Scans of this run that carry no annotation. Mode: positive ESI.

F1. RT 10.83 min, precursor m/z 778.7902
**<15%** 356.9948	265.9882	518.1257	619.2596	385.0558	283.9869	631.2545
**>15%** 617.2408	355.9999	618.2177	517.0997	384.0174	545.1722

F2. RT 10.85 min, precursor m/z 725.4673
**>15%** 705.4517	435.1479	433.1472	706.3238	469.1997	451.1799	453.1150	423.1432	434.1424	687.4817	452.1909	707.3503	695.4383	693.3326

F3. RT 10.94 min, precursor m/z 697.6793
**<15%** 405.1509	615.4088	454.1693	423.1506	680.5400	661.5143	277.1002	616.3342	399.1988
**>15%** 435.1522	453.1376	436.1524	679.4544	417.1393

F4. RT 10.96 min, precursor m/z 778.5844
**<15%** 696.5708	661.5362	760.3064	668.3828	695.5233
**>15%** 697.4675	435.1627	698.4423	667.4196	759.4030	679.4294	436.1542	453.1645	679.1035

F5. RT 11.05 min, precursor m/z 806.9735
**<15%** 266.0135	546.1631	284.0283	647.2131	266.9978
**>15%** 384.0246	645.2569	545.1450	646.2568	385.0120

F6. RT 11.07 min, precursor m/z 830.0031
**<15%** 541.0647	523.1930
**>15%** 784.3585	785.3471	262.0119	244.0324

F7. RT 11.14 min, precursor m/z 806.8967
**<15%** 265.9694	546.1877	283.9928	402.0292	647.2450
**>15%** 384.0003	645.2916	545.1758	646.2933	385.0182

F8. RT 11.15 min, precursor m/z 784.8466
**<15%** 361.9910	623.2612	245.0814	756.4810	233.9820	280.0407	494.8978
**>15%** 262.0065	244.0051	523.1100	262.9893	541.1631

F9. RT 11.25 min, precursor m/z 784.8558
**<15%** 541.1113	362.0177	623.2333	245.0083	234.0097	756.4171	757.4498	524.1031	542.1418
**>15%** 262.0059	244.0198	523.1194	263.0327

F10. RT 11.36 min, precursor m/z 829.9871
**<15%** 523.1506	362.0051	244.9982
**>15%** 784.4059	785.3416	262.0101	244.0084	541.1423

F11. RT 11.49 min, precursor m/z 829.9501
**<15%** 541.0099	523.1271	263.0326	541.1884
**>15%** 784.3973	785.3539	262.0258	244.0303

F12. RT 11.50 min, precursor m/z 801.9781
**>15%** 784.4086	785.3765

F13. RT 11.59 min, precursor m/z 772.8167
**<15%** 385.0482	453.1439	265.9845	646.2995	402.0348
**>15%** 611.3139	384.0211	435.1765	645.3163	693.3997	511.1715	350.0284	612.3049	545.1383

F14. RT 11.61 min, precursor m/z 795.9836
**<15%** 713.2333	713.5453	712.3691	694.5037	541.1952	749.7202	228.0724	711.2542	722.3249	523.1506
**>15%** 750.3729	751.3659	262.0182	244.0083

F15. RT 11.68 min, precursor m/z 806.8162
**<15%** 266.0183	283.9704	546.1245	647.2841	786.4135	402.0075	787.5784
**>15%** 384.0212	645.3076	545.1949	646.2609	385.0411

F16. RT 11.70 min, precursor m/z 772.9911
**<15%** 417.1102	645.2555	350.0274	612.2191	511.1194	657.4827
**>15%** 435.1235	693.2417	611.2601	453.1652	383.9964	693.4614	409.1614	675.4919

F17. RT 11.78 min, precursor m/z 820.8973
**<15%** 266.0135	661.3143	545.1957	801.4999	560.1586	399.9927	385.0514	800.4934
**>15%** 659.2977	398.0577	660.3043	384.0239	559.1899	399.0547

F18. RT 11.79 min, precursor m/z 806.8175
**<15%** 546.1686	265.9999	284.0176	647.2833	402.0663	695.5032
**>15%** 645.2930	384.0203	545.1653	646.2579	385.0306

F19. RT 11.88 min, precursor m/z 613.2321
**>15%** 595.3605	567.3460	596.3411	568.3173	285.0520	531.9882	577.4899	594.3754	531.1923	313.0706	596.9614	340.1536	593.2030	593.4059

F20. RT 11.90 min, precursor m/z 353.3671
**>15%** 218.1157	336.9594	225.9594	196.1158	297.0840	316.9884	322.9597	334.8020

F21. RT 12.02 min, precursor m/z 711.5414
**>15%** 435.1454	453.1388	421.1557	439.1155	693.3365	691.3939	692.4810	436.1660	405.1323	544.8520	651.3619	690.4708	294.9935	649.4009

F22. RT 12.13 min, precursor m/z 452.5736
**<15%** 310.2318	435.1543	433.0575	172.1299
**>15%** 312.2874	313.2056

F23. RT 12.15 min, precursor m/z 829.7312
**<15%** 541.0897	523.1804	756.3812
**>15%** 784.3768	785.3474	243.9848	262.0005

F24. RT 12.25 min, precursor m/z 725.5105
**<15%** 423.1473	695.1774	707.3014	707.5745	436.1206	689.2664	277.0770	251.0237
**>15%** 435.1241	453.1411	417.1411	405.1868

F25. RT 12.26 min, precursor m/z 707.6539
**<15%** 405.1261	631.4111	690.4599	436.1216	377.1285	671.4026	249.0436	295.0150	688.7756
**>15%** 435.1251	689.4557	417.1202	399.1452	453.1319

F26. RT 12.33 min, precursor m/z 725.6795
**<15%** 405.1928	436.1606	707.2825	423.1400	707.5878	689.5638	454.2013	251.0483	695.5509	695.2583	705.4715
**>15%** 435.1497	453.1506	417.1430

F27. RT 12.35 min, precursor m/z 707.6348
**<15%** 399.1418	453.1416	671.5010	377.1073	690.3740	295.0243	436.1661	359.0963	269.0452	265.0413
**>15%** 435.1309	689.4355	417.1381	405.1197

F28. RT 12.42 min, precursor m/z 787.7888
**<15%** 417.1519	436.1418	671.5297	405.1670	708.4270	393.0848	277.0641	454.1403	399.2018
**>15%** 435.1462	707.4349	453.1279	689.4708	409.1912

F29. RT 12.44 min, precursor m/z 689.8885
**<15%** 669.3962	419.1716	266.1237	279.1267	672.5315	549.3568	400.1712
**>15%** 417.1768	265.0745	399.1343	671.4797	435.1772	670.4579	418.1326

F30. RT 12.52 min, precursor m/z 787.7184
**<15%** 417.1460	399.1709	436.1384	393.1234	671.4470	645.4383	277.0848	405.2006	251.1066
**>15%** 435.1483	707.3876	409.1673	453.1161	689.4158

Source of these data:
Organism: Fungi
Instrument: amaZon X
Study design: Crude extracts of many fungal strains isolated from plant root endosphere were profiled by UPLC-ESI-MS/MS for chemotaxonomy. Each run is a different strain in pure culture.
Preparation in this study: Crude extracts of fungal strains in pure culture analysed by UPLC-ESI-MS/MS on an amaZon X ion trap.
Sample: material: crude extract of pure fungal culture; method: UPLC-ESI-MS/MS, amaZon X; setting: root endosphere isolate
Title: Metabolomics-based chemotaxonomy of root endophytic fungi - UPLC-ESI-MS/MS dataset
